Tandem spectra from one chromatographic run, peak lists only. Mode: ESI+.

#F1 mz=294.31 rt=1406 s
#m/z,intensidade
73.58,173
83.00,52
87.40,71
196.57,96
196.60,70
196.65,311
196.69,58
196.73,77
201.95,152
202.04,530
202.12,150
221.36,999
294.23,33
294.31,480

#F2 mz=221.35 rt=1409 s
#m/z,intensidade
70.19,29
73.58,163
82.99,57
87.40,53
114.92,21
147.68,34
196.57,98
196.65,330
196.73,95
202.03,557
221.34,999

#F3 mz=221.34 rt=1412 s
#m/z,intensidade
73.58,163
82.99,63
87.40,84
89.91,42
196.56,105
196.59,96
196.64,330
196.69,53
196.72,117
201.95,169
202.03,578
202.12,181
221.33,83
221.35,999

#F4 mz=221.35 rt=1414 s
#m/z,intensidade
73.57,82
73.57,100
73.57,76
83.00,64
87.40,48
196.57,100
196.60,79
196.65,298
196.69,79
196.72,90
201.95,159
202.03,564
202.12,165
221.34,999

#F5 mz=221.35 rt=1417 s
#m/z,intensidade
73.57,131
82.99,66
87.40,74
196.51,44
196.56,101
196.59,56
196.64,307
196.69,42
196.72,101
201.95,147
202.03,563
202.12,157
221.34,999
221.37,47

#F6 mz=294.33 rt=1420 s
#m/z,intensidade
73.58,144
83.00,42
87.40,65
100.92,26
108.48,25
182.83,28
183.47,30
196.56,76
196.64,315
196.72,82
201.95,157
202.03,558
221.36,999
294.33,460

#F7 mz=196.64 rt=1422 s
#m/z,intensidade
55.34,499
73.58,169
73.58,419
83.00,181
87.40,202
183.47,110
196.51,98
196.54,100
196.56,324
196.59,229
196.61,130
196.64,999
196.69,162
196.72,295

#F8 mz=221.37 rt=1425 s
#m/z,intensidade
64.97,20
73.57,146
78.43,31
80.34,28
83.00,49
86.92,23
87.40,71
89.91,27
183.48,33
190.23,26
196.64,314
196.72,101
202.03,563
221.36,999

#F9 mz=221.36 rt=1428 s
#m/z,intensidade
73.59,136
80.50,23
83.00,65
87.40,69
138.21,29
140.86,25
142.05,22
183.48,29
196.56,102
196.64,315
196.72,111
202.03,547
202.11,148
221.36,999

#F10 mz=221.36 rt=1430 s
#m/z,intensidade
73.57,122
82.99,63
87.40,77
92.00,26
109.14,25
150.05,23
172.29,30
183.05,29
183.48,31
196.56,102
196.64,314
196.72,84
202.03,558
221.36,999

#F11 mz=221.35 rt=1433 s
#m/z,intensidade
73.58,47
73.58,144
82.99,63
87.40,73
196.56,109
196.59,66
196.64,328
196.69,66
196.72,77
201.94,148
202.03,548
202.11,148
221.33,42
221.35,999

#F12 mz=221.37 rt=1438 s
#m/z,intensidade
73.58,140
78.61,28
83.00,54
87.40,64
88.05,25
89.94,24
146.03,25
183.48,36
185.88,28
196.56,91
196.64,326
196.72,92
202.03,571
221.36,999

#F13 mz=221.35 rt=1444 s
#m/z,intensidade
73.58,172
83.00,56
87.40,79
92.45,30
109.02,29
183.48,32
193.25,28
196.57,94
196.64,318
196.72,93
201.94,155
202.02,585
202.11,150
221.35,999

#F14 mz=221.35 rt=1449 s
#m/z,intensidade
73.58,140
73.58,64
83.00,55
87.37,41
87.39,59
196.56,97
196.59,70
196.64,335
196.68,68
196.72,106
201.95,150
202.03,569
202.11,154
221.35,999

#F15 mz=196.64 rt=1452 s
#m/z,intensidade
53.20,98
55.34,461
73.58,111
73.58,452
83.00,154
87.37,135
87.39,196
87.42,115
196.56,292
196.59,216
196.64,999
196.67,148
196.69,201
196.72,285

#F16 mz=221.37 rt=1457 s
#m/z,intensidade
73.57,108
83.00,49
87.40,76
162.07,25
189.07,25
196.56,108
196.64,351
196.72,111
202.03,580
221.37,999

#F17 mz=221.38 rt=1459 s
#m/z,intensidade
73.58,110
83.00,50
87.40,68
89.91,26
92.03,23
110.99,28
115.87,24
122.05,25
196.56,96
196.64,316
196.72,106
202.03,551
202.11,155
221.37,999

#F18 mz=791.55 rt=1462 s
#m/z,intensidade
221.33,78
221.36,999
241.62,26
294.27,76
294.30,492
332.00,171
359.45,36
359.64,41
363.85,45
463.25,32
507.28,171
508.28,35
561.78,48
786.55,82

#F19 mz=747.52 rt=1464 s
#m/z,intensidade
196.56,104
196.64,315
196.72,109
201.95,146
202.03,552
202.11,150
221.36,999
294.33,412
332.00,177
359.46,32
463.25,176
559.87,36
560.25,31
561.79,64

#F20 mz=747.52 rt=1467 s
#m/z,intensidade
196.56,89
196.59,71
196.64,347
196.69,56
196.72,94
201.95,152
202.03,579
202.11,144
221.36,999
294.28,60
294.33,441
331.98,181
463.25,193
561.79,59

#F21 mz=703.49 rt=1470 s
#m/z,intensidade
196.56,91
196.59,87
196.64,310
196.69,54
196.72,104
201.95,158
202.03,567
202.11,159
221.36,999
294.30,109
294.33,438
331.98,177
419.22,118
561.79,54

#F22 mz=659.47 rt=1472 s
#m/z,intensidade
196.56,97
196.59,67
196.64,306
196.72,107
201.95,156
202.03,565
202.11,153
221.36,999
294.32,422
294.35,170
331.98,198
375.20,91
560.24,44
561.78,48

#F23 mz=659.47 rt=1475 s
#m/z,intensidade
196.56,107
196.59,92
196.64,312
196.69,54
196.72,110
201.94,143
202.03,554
202.11,141
221.35,999
221.37,49
294.34,500
331.98,185
375.20,90
561.78,64

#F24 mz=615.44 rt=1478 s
#m/z,intensidade
196.56,88
196.59,78
196.64,334
196.72,84
201.94,159
202.02,548
202.11,155
221.35,999
294.22,62
294.25,195
294.28,396
331.98,182
561.78,63
615.44,55

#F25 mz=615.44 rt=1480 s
#m/z,intensidade
196.56,97
196.59,79
196.64,330
196.72,95
201.95,167
202.03,556
202.11,174
221.35,999
294.22,44
294.27,444
294.31,78
312.04,41
331.97,185
561.78,54

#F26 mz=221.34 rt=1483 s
#m/z,intensidade
73.58,172
83.00,83
87.40,66
147.67,37
196.56,90
196.59,78
196.64,336
196.67,40
196.69,52
196.72,87
201.94,141
202.02,565
202.11,154
221.34,999

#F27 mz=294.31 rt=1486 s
#m/z,intensidade
73.58,87
73.58,132
82.99,61
87.39,65
196.55,97
196.58,71
196.63,328
196.71,121
201.94,160
202.02,563
202.11,140
221.35,999
294.30,140
294.33,449

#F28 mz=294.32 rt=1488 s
#m/z,intensidade
73.58,151
82.99,62
87.40,54
196.56,91
196.59,90
196.64,318
196.69,72
196.72,104
201.94,147
202.03,578
202.11,150
221.34,52
221.36,999
294.31,476

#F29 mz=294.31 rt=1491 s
#m/z,intensidade
73.58,130
82.99,71
87.39,57
196.56,91
196.59,82
196.64,333
196.69,61
196.72,93
201.94,167
202.02,566
202.11,169
202.19,45
221.37,999
294.31,411

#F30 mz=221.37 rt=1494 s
#m/z,intensidade
73.58,138
73.58,61
82.99,50
87.40,51
183.48,43
196.56,89
196.59,81
196.64,330
196.69,44
196.72,103
201.94,160
202.02,576
202.11,154
221.38,999

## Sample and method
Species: Actinomycetes
Study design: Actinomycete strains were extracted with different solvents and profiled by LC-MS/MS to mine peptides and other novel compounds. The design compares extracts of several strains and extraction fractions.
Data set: T ISH SEVEN STRAIN MODELLING
